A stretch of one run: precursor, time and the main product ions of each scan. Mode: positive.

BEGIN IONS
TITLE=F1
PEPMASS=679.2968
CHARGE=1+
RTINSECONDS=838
474.100 51
492.134 155
506.077 169
524.147 639
525.202 89
629.007 302
631.023 90
647.076 999
647.622 60
648.209 148
END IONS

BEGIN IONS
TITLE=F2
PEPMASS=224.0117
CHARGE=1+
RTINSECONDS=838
149.081 45
163.077 193
177.017 77
182.005 196
182.912 999
186.989 64
END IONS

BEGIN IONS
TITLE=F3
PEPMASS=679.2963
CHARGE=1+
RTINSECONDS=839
474.083 56
492.139 152
506.086 192
524.146 583
525.158 73
599.033 41
628.966 299
630.949 69
647.126 999
648.105 172
END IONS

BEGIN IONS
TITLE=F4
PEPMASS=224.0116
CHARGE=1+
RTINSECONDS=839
149.038 42
151.080 44
163.139 170
176.959 49
182.033 238
182.936 999
187.180 41
200.817 90
END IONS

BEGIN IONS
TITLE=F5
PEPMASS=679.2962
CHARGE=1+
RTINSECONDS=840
474.196 45
492.155 171
493.051 43
506.011 207
524.079 548
525.168 90
629.056 322
631.088 66
647.086 999
648.152 148
END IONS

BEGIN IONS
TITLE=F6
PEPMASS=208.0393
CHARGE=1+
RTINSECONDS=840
127.153 238
131.086 178
145.133 250
147.086 999
148.044 176
151.124 217
161.065 438
166.059 285
166.948 482
174.106 219
END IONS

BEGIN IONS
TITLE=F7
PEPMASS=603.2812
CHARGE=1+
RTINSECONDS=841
271.181 140
272.114 144
273.245 87
289.090 929
313.094 72
315.127 999
416.122 794
434.175 161
460.134 188
557.027 73
END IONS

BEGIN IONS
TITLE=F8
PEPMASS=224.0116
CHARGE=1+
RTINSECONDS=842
163.038 179
177.151 89
178.161 45
181.092 70
181.985 182
182.939 999
183.973 44
187.098 52
END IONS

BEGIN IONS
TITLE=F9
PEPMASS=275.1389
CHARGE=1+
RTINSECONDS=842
212.124 320
228.027 418
229.109 999
230.038 173
232.886 80
233.902 76
238.117 67
239.051 193
240.087 155
242.115 620
END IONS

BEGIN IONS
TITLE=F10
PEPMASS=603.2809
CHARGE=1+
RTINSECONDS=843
244.174 58
271.222 141
272.055 217
273.239 109
289.097 829
315.164 999
416.158 690
434.227 209
460.151 185
567.190 69
END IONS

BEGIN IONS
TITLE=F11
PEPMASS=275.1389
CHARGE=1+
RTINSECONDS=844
202.113 61
212.089 362
228.036 506
229.122 999
230.075 163
233.881 103
238.153 70
239.042 188
240.121 153
242.054 707
END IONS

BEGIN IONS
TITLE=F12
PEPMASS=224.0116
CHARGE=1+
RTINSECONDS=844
163.084 183
164.119 59
167.024 58
177.137 87
181.935 128
182.951 999
194.786 48
END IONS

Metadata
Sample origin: Thalassiosira pseudonana
Instrument: Thermo Scientific LTQ FT Ultra
Run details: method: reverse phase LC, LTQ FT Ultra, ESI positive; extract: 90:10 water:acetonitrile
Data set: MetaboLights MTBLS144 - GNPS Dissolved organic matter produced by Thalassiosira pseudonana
